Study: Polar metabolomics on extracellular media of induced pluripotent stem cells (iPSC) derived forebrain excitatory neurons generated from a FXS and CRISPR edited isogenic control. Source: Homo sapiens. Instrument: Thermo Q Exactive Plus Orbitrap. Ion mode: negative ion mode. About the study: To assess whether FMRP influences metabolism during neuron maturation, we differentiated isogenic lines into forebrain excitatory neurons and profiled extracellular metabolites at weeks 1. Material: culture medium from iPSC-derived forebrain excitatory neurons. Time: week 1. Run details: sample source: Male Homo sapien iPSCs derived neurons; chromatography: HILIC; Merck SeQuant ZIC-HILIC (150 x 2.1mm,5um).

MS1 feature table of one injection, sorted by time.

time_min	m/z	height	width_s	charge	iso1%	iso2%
10.63	189.041	3.7e4	16	-	-	-
10.65	177.041	5.5e4	39	-	-	-
10.65	147.055	4.4e4	61	-	-	-
10.65	186.067	3.4e4	9	-	-	-
10.65	146.046	3.3e4	13	-	-	-
10.65	115.014	3.2e4	7	-	-	-
10.68	128.034	2.4e5	51	-	-	-
10.68	321.131	3.8e4	19	-	-	-
10.70	148.961	7.0e4	58	-	-	-
10.70	219.088	3.9e4	35	-	-	-
10.70	80.010	3.3e4	57	-	-	-
10.70	117.055	3.1e4	25	-	-	-
10.72	156.942	1.3e5	57	-	-	-
10.72	146.965	7.5e4	32	-	-	-
10.72	151.039	3.5e4	35	-	-	-
10.72	167.107	2.9e4	6	-	-	-
10.77	74.992	2.1e5	13	-	-	-
10.80	94.003	1.3e5	9	-	-	-
10.80	152.001	5.9e4	92	-	-	-
10.80	84.019	4.7e4	12	-	-	-
10.80	115.014	4.3e4	7	-	-	-
10.80	115.050	3.6e4	28	-	-	-
10.80	137.054	3.1e4	6	-	-	-
10.82	117.019	1.3e5	9	-	-	-
10.82	164.065	3.6e4	7	-	-	-
10.82	189.041	3.3e4	6	-	-	-
10.82	206.046	3.1e4	34	-	-	-
10.82	197.058	3.1e4	16	-	-	-
10.82	160.070	3.0e4	13	-	-	-
10.85	119.024	2.1e5	9	-	-	-
10.85	225.089	1.3e5	8	-	-	-
10.85	147.030	1.1e5	9	-	-	-
10.85	169.051	1.1e5	20	-	-	-
10.85	134.071	9.5e4	26	-	-	-
10.85	172.051	8.9e4	7	-	-	-
10.85	226.073	7.8e4	9	-	-	-
10.85	182.046	7.1e4	35	-	-	-
10.85	143.035	6.9e4	9	-	-	-
10.85	223.074	6.5e4	6	-	-	-
10.85	137.046	6.1e4	9	-	-	-
10.85	146.046	6.1e4	9	-	-	-
10.85	158.054	5.9e4	7	-	-	-
10.85	98.035	5.6e4	7	-	-	-
10.85	115.029	5.3e4	20	-	-	-
10.85	79.029	5.2e4	32	-	-	-
10.85	220.084	5.1e4	3	-	-	-
10.85	151.075	5.1e4	144	-	-	-
10.85	212.057	4.9e4	51	-	-	-
10.85	153.030	4.8e4	13	-	-	-
10.85	215.093	4.8e4	25	-	-	-
10.85	144.019	4.7e4	9	-	-	-
10.85	180.077	4.5e4	13	-	-	-
10.85	119.034	4.5e4	23	-	-	-
10.85	227.068	4.5e4	3	-	-	-
10.85	123.030	4.3e4	6	-	-	-
10.85	218.068	4.3e4	29	-	-	-
10.85	197.083	4.2e4	9	-	-	-
10.85	108.032	4.1e4	19	-	-	-
10.85	218.104	4.1e4	9	-	-	-
10.85	170.072	4.0e4	6	-	-	-
10.85	187.073	3.8e4	22	-	-	-
10.85	126.030	3.7e4	6	-	-	-
10.85	195.067	3.7e4	6	-	-	-
10.85	231.088	3.4e4	7	-	-	-
10.85	215.057	3.4e4	9	-	-	-
10.85	227.105	3.3e4	9	-	-	-
10.85	215.068	3.2e4	13	-	-	-
10.85	134.054	3.1e4	6	-	-	-
10.85	189.089	3.1e4	7	-	-	-
10.85	141.066	3.1e4	29	-	-	-
10.85	221.104	3.1e4	13	-	-	-
10.85	127.014	3.1e4	7	-	-	-
10.85	231.100	2.9e4	9	-	-	-
10.85	149.082	2.9e4	10	-	-	-
10.85	406.903	4.4e4	5	-	-	-
10.85	258.882	3.6e4	6	-	-	-
10.87	158.934	1.3e5	9	-	-	-
10.87	194.905	9.7e4	38	-	-	-
10.87	88.987	9.0e4	13	-	-	-
10.87	192.910	8.0e4	9	-	-	-
10.87	224.906	4.7e4	6	-	-	-
10.87	234.872	4.4e4	7	-	-	-
10.87	240.871	4.3e4	40	-	-	-
10.87	237.871	3.5e4	9	-	-	-
10.87	238.870	3.3e4	25	-	-	-
10.87	278.871	3.1e4	7	-	-	-
10.87	252.915	1.4e5	4	-	-	-
10.89	121.028	2.1e5	96	-	-	-
10.89	152.917	1.0e5	26	-	-	-
10.89	260.873	4.3e4	7	-	-	-
10.89	358.829	3.5e4	7	-	-	-
10.89	191.019	3.4e4	6	-	-	-
10.89	270.925	3.0e4	3	-	-	-
10.90	254.856	4.6e4	8	-	-	-
10.90	320.828	3.0e4	6	-	-	-
10.92	96.955	1.5e5	7	-	-	-
10.92	140.071	3.6e4	6	-	-	-
10.92	352.959	6.2e4	14	1	19	-
10.94	96.989	1.3e5	12	-	-	-
10.94	216.897	8.3e4	20	-	-	-
10.94	132.039	4.6e4	22	-	-	-
10.97	259.839	8.3e4	15	-	-	-
10.97	96.953	7.8e4	10	-	-	-
10.97	238.879	6.3e4	22	1	6	-
10.97	194.916	6.2e4	6	-	-	-
10.97	554.764	3.9e4	14	-	-	-
10.97	213.186	3.4e4	116	-	-	-
10.97	72.008	2.9e4	41	-	-	-
10.97	338.854	4.1e4	14	-	-	-
10.99	79.956	1.7e5	7	-	-	-
10.99	434.814	1.1e5	14	1	18	35
10.99	450.791	8.0e4	14	-	-	-
10.99	292.895	3.5e4	6	-	-	-
10.99	199.133	3.4e4	58	-	-	-
10.99	308.048	3.3e4	20	-	-	-
11.00	570.742	3.0e4	15	-	-	-
11.02	314.865	2.4e5	13	1	17	28
11.02	236.883	2.2e5	11	-	-	-
11.02	195.926	1.9e5	15	-	-	-
11.02	232.874	6.7e4	19	-	-	-
11.02	314.877	6.2e4	10	-	-	-
11.02	348.815	3.1e4	12	-	-	-
11.02	218.104	3.0e4	10	-	-	-
11.02	330.842	2.0e5	13	-	-	-
11.04	176.916	2.3e5	12	-	-	-
11.04	218.905	1.4e5	16	-	-	-
11.04	254.894	1.2e5	12	-	-	-
11.04	196.885	7.6e4	18	-	-	-
11.04	176.046	7.3e4	12	-	-	-
11.04	201.089	3.4e4	6	-	-	-
11.06	79.956	2.0e5	7	-	-	-
11.06	96.963	1.1e5	12	-	-	-
11.06	96.928	1.1e5	6	-	-	-
11.06	96.949	1.0e5	7	-	-	-
11.06	175.936	6.5e4	16	-	-	-
11.06	100.003	3.5e4	42	-	-	-
11.06	144.019	3.0e4	16	-	-	-
11.06	115.050	3.0e4	12	-	-	-
11.09	96.962	2.5e5	9	-	-	-
11.09	456.809	8.8e4	15	-	-	-
11.09	122.975	4.9e4	93	-	-	-
11.09	158.126	3.6e4	124	-	-	-
11.09	163.039	3.3e4	82	-	-	-
11.11	336.847	4.4e4	20	1	13	27
11.11	129.018	2.9e4	9	-	-	-
11.12	352.824	4.0e4	19	-	-	-
11.14	136.939	1.2e5	26	-	-	-
11.14	191.019	1.1e5	7	-	-	-
11.14	254.856	4.6e4	9	-	-	-
11.14	317.828	2.9e4	6	-	-	-
11.14	358.841	3.9e4	9	-	-	-
11.14	320.828	3.8e4	6	-	-	-
11.14	314.830	2.9e4	4	-	-	-
11.16	252.915	1.3e5	4	-	-	-
11.16	176.932	1.0e5	13	-	-	-
11.16	238.891	8.6e4	10	-	-	-
11.16	224.906	5.3e4	10	-	-	-
11.16	94.037	4.6e4	103	-	-	-
11.16	139.006	3.1e4	39	-	-	-
11.16	358.829	3.1e4	7	-	-	-
11.19	87.044	1.8e5	9	-	-	-
11.19	158.934	1.1e5	13	-	-	-
11.19	192.910	8.0e4	9	-	-	-
11.19	406.903	5.7e4	3	-	-	-
11.19	260.873	4.5e4	7	-	-	-
11.19	149.035	4.4e4	23	-	-	-
11.19	182.046	3.9e4	7	-	-	-
11.19	93.045	3.7e4	12	-	-	-
11.19	72.008	3.0e4	25	-	-	-
11.21	146.046	4.5e4	6	-	-	-
11.21	201.089	4.3e4	12	-	-	-
11.21	165.040	3.7e4	15	-	-	-
11.21	180.077	3.7e4	12	-	-	-
11.21	217.073	3.6e4	15	-	-	-
11.21	258.882	3.5e4	9	-	-	-
11.21	115.014	3.5e4	13	-	-	-
11.21	108.032	3.5e4	13	-	-	-
11.21	117.928	3.2e4	15	-	-	-
11.21	164.890	3.2e4	12	-	-	-
11.21	77.968	3.0e4	23	-	-	-
11.21	264.899	2.9e4	9	-	-	-
11.26	176.046	4.9e4	6	-	-	-
11.26	220.084	3.8e4	6	-	-	-
11.28	193.035	7.8e4	50	-	-	-
11.31	263.097	5.3e4	20	-	-	-
11.33	87.044	1.9e5	7	-	-	-
11.33	176.043	4.5e4	18	-	-	-
11.33	117.055	4.0e4	58	-	-	-
11.33	75.993	3.3e4	28	-	-	-
11.33	168.049	3.1e4	19	-	-	-
11.36	155.065	4.0e4	55	-	-	-
11.38	339.200	5.6e4	86	1	15	-
11.38	136.039	3.0e4	26	-	-	-
11.43	84.019	4.4e4	10	-	-	-
11.43	187.098	3.5e4	19	-	-	-
11.43	265.148	3.2e4	110	1	8	-
11.43	119.035	3.0e4	15	-	-	-
11.50	131.060	3.1e4	6	-	-	-
11.53	163.039	3.1e4	9	-	-	-
11.55	162.959	1.5e5	87	-	-	-
11.55	121.059	3.2e4	16	-	-	-
11.55	80.010	3.1e4	18	-	-	-
11.58	134.046	2.2e5	13	-	-	-
11.58	110.071	3.1e4	19	-	-	-
11.60	117.020	1.6e5	7	-	-	-
11.60	229.084	7.2e4	5	-	-	-
11.60	115.014	5.3e4	9	-	-	-
11.60	160.070	5.1e4	9	-	-	-
11.60	158.054	5.1e4	19	-	-	-
11.60	220.084	4.3e4	10	-	-	-
11.60	197.057	4.2e4	17	-	-	-
11.60	200.173	3.6e4	105	-	-	-
11.60	186.041	3.4e4	9	-	-	-
11.60	176.065	3.4e4	13	-	-	-
11.60	273.111	3.3e4	6	-	-	-
11.60	226.085	2.9e4	6	-	-	-
11.62	119.024	2.3e5	29	-	-	-
11.62	74.992	2.1e5	42	-	-	-
11.62	94.003	1.5e5	22	-	-	-
11.62	134.071	1.3e5	23	-	-	-
11.62	104.024	9.7e4	7	-	-	-
11.62	165.077	9.7e4	22	-	-	-
11.62	155.035	9.4e4	28	-	-	-
11.62	143.035	8.6e4	6	-	-	-
11.62	98.035	8.4e4	12	-	-	-
11.62	212.057	7.3e4	12	-	-	-
11.62	190.062	6.9e4	9	-	-	-
11.62	76.003	6.8e4	20	-	-	-
11.62	146.046	6.6e4	6	-	-	-
11.62	176.046	6.5e4	9	-	-	-
11.62	149.054	6.3e4	23	-	-	-
11.62	94.040	6.0e4	10	-	-	-
11.62	188.093	5.9e4	20	-	-	-
11.62	207.088	5.5e4	17	-	-	-
11.62	123.030	5.3e4	7	-	-	-
11.62	115.029	5.0e4	12	-	-	-
11.62	115.050	4.9e4	31	-	-	-
11.62	119.035	4.7e4	9	-	-	-
11.62	178.073	4.7e4	15	-	-	-
11.62	174.041	4.5e4	7	-	-	-
11.62	238.085	4.5e4	4	-	-	-
11.62	189.041	4.3e4	17	-	-	-
11.62	141.020	4.3e4	6	-	-	-
11.62	123.038	4.3e4	13	-	-	-
11.62	112.050	4.3e4	35	-	-	-
11.62	126.019	4.2e4	13	-	-	-
11.62	194.057	4.1e4	9	-	-	-
11.62	141.066	4.0e4	46	-	-	-
11.62	188.046	4.0e4	7	-	-	-
11.62	206.068	3.9e4	13	-	-	-
11.62	72.992	3.9e4	35	-	-	-
11.62	164.939	3.9e4	12	-	-	-
11.62	215.068	3.9e4	6	-	-	-
11.62	121.003	3.8e4	10	-	-	-
11.62	164.057	3.8e4	7	-	-	-
11.62	141.030	3.7e4	44	-	-	-
11.62	192.077	3.7e4	19	-	-	-
11.62	72.008	3.7e4	15	-	-	-
11.62	187.098	3.7e4	42	-	-	-
11.62	115.003	3.5e4	7	-	-	-
11.62	187.081	3.5e4	10	-	-	-
11.62	153.066	3.5e4	12	-	-	-
11.62	208.062	3.3e4	7	-	-	-
11.62	181.072	3.2e4	9	-	-	-
11.62	106.036	3.2e4	19	-	-	-
11.62	148.070	3.1e4	6	-	-	-
11.62	131.043	3.1e4	16	-	-	-
11.62	214.109	3.0e4	12	-	-	-
11.62	211.097	3.0e4	38	-	-	-
11.62	250.085	2.9e4	6	-	-	-
11.62	163.050	2.9e4	13	-	-	-
11.62	124.014	2.9e4	9	-	-	-
11.62	77.968	2.9e4	13	-	-	-
11.65	131.081	1.8e5	20	-	-	-
11.65	126.030	4.9e4	23	-	-	-
11.65	227.093	3.2e4	9	-	-	-
11.70	122.966	5.9e4	113	-	-	-
11.70	227.105	4.5e4	16	-	-	-
11.70	140.977	3.9e4	68	-	-	-
11.70	92.032	3.2e4	15	-	-	-
11.70	235.074	3.1e4	10	-	-	-
11.72	328.879	3.1e4	73	-	-	-
11.72	176.941	3.0e4	6	-	-	-
11.74	135.038	4.1e4	19	-	-	-
11.77	222.915	8.1e4	74	-	-	-
11.77	188.954	7.0e4	74	-	-	-
11.77	163.039	3.0e4	10	-	-	-
11.79	225.089	1.6e5	4	-	-	-
11.79	176.057	8.3e4	25	-	-	-
11.79	187.073	6.3e4	10	-	-	-
11.79	201.089	6.1e4	20	-	-	-
11.79	252.100	6.0e4	3	-	-	-
11.79	146.046	5.8e4	12	-	-	-
11.79	220.084	5.7e4	3	-	-	-
11.79	181.051	5.4e4	30	-	-	-
11.79	192.077	5.0e4	12	-	-	-
11.79	93.045	4.8e4	23	-	-	-
11.79	269.116	4.8e4	3	-	-	-
11.79	168.041	4.4e4	7	-	-	-
11.79	164.065	4.3e4	60	-	-	-
11.79	131.043	4.3e4	7	-	-	-
11.79	195.067	4.3e4	7	-	-	-
11.79	119.035	4.3e4	7	-	-	-
11.79	234.100	3.8e4	3	-	-	-
11.79	215.068	3.8e4	22	-	-	-
11.79	163.050	3.6e4	7	-	-	-
11.79	231.100	3.6e4	4	-	-	-
11.79	240.100	3.5e4	4	-	-	-
11.79	211.097	3.4e4	10	-	-	-
11.79	77.968	3.4e4	13	-	-	-
11.79	106.048	3.3e4	22	-	-	-
11.79	153.066	3.2e4	16	-	-	-
11.79	296.127	3.2e4	3	-	-	-
11.79	139.014	3.0e4	10	-	-	-
11.79	280.906	3.0e4	64	-	-	-
11.79	167.045	2.9e4	7	-	-	-
11.79	174.030	2.9e4	6	-	-	-
11.79	235.074	2.9e4	6	-	-	-
11.82	117.020	1.7e5	10	-	-	-
11.82	156.942	1.4e5	83	-	-	-
11.82	100.003	6.3e4	51	-	-	-
11.82	97.003	5.2e4	12	-	-	-
11.82	126.019	4.0e4	9	-	-	-
11.82	123.038	3.7e4	12	-	-	-
11.82	104.034	3.4e4	12	-	-	-
11.82	164.057	3.4e4	10	-	-	-
11.82	151.039	3.3e4	10	-	-	-
11.84	196.935	6.9e4	74	-	-	-
11.87	75.993	3.6e4	54	-	-	-
11.91	297.153	3.3e4	51	-	-	-
11.94	164.939	3.8e4	9	-	-	-
11.94	155.045	3.1e4	31	-	-	-
11.96	239.871	1.8e5	45	-	-	-
11.96	117.020	9.1e4	10	-	-	-
11.96	311.169	7.1e4	93	-	-	-
11.96	186.067	3.7e4	22	-	-	-
11.96	286.923	3.4e4	63	-	-	-
11.96	149.082	3.1e4	6	-	-	-
11.96	163.050	3.0e4	9	-	-	-
11.96	206.046	2.9e4	35	-	-	-
11.99	236.870	1.6e5	48	-	-	-
11.99	128.071	3.7e4	46	-	-	-
11.99	215.057	3.5e4	16	-	-	-
11.99	197.058	3.2e4	6	-	-	-
11.99	131.043	3.1e4	19	-	-	-
11.99	110.071	3.1e4	9	-	-	-
11.99	188.082	3.1e4	7	-	-	-
11.99	134.054	2.9e4	6	-	-	-
12.01	242.873	1.6e5	48	-	-	-
12.01	262.908	6.8e4	70	-	-	-
12.01	160.892	5.4e4	23	-	-	-
12.01	159.893	5.2e4	26	-	-	-
12.01	254.926	4.5e4	71	-	-	-
12.01	238.949	4.0e4	71	-	-	-
12.04	146.046	3.5e4	7	-	-	-
12.04	176.941	3.0e4	10	-	-	-
12.06	228.932	7.5e4	77	-	-	-
12.06	76.990	4.0e4	83	-	-	-
12.06	156.894	4.0e4	54	-	-	-
12.06	158.126	3.2e4	19	-	-	-
12.08	144.066	3.2e4	30	-	-	-
12.13	83.013	3.4e4	26	-	-	-
12.13	77.968	3.1e4	28	-	-	-
12.16	117.020	1.3e5	7	-	-	-
12.16	148.961	9.9e4	79	-	-	-
12.16	76.003	6.3e4	15	-	-	-
12.16	217.084	3.8e4	7	-	-	-
12.16	186.041	3.7e4	9	-	-	-
12.16	268.095	3.6e4	5	-	-	-
12.16	164.939	3.4e4	28	-	-	-
12.16	123.038	3.3e4	26	-	-	-
12.16	250.085	3.2e4	4	-	-	-
12.16	168.041	3.1e4	19	-	-	-
12.16	174.030	2.9e4	6	-	-	-
12.18	134.071	1.0e5	19	-	-	-
12.18	140.965	7.3e4	84	-	-	-
12.18	79.029	6.2e4	7	-	-	-
12.18	84.019	5.7e4	6	-	-	-
12.18	119.035	5.5e4	13	-	-	-
12.18	215.068	4.5e4	23	-	-	-
12.18	201.089	4.5e4	20	-	-	-
12.18	187.073	4.2e4	25	-	-	-
12.18	149.082	4.1e4	6	-	-	-
12.18	218.104	3.9e4	10	-	-	-
12.18	160.070	3.6e4	38	-	-	-
12.18	180.041	3.6e4	12	-	-	-
12.18	109.003	3.5e4	6	-	-	-
12.18	188.082	3.3e4	9	-	-	-
12.18	176.065	3.2e4	6	-	-	-
12.18	131.060	3.0e4	9	-	-	-
12.18	270.100	2.9e4	4	-	-	-
12.18	121.059	2.9e4	7	-	-	-
12.20	74.992	2.3e5	62	-	-	-
12.23	163.039	3.4e4	25	-	-	-
12.25	172.976	4.9e4	71	-	-	-
12.28	246.930	6.4e4	74	-	-	-
12.28	141.091	3.0e4	13	-	-	-
12.30	180.957	1.4e5	77	-	-	-
12.30	97.003	3.5e4	7	-	-	-
12.33	149.035	5.8e4	60	-	-	-
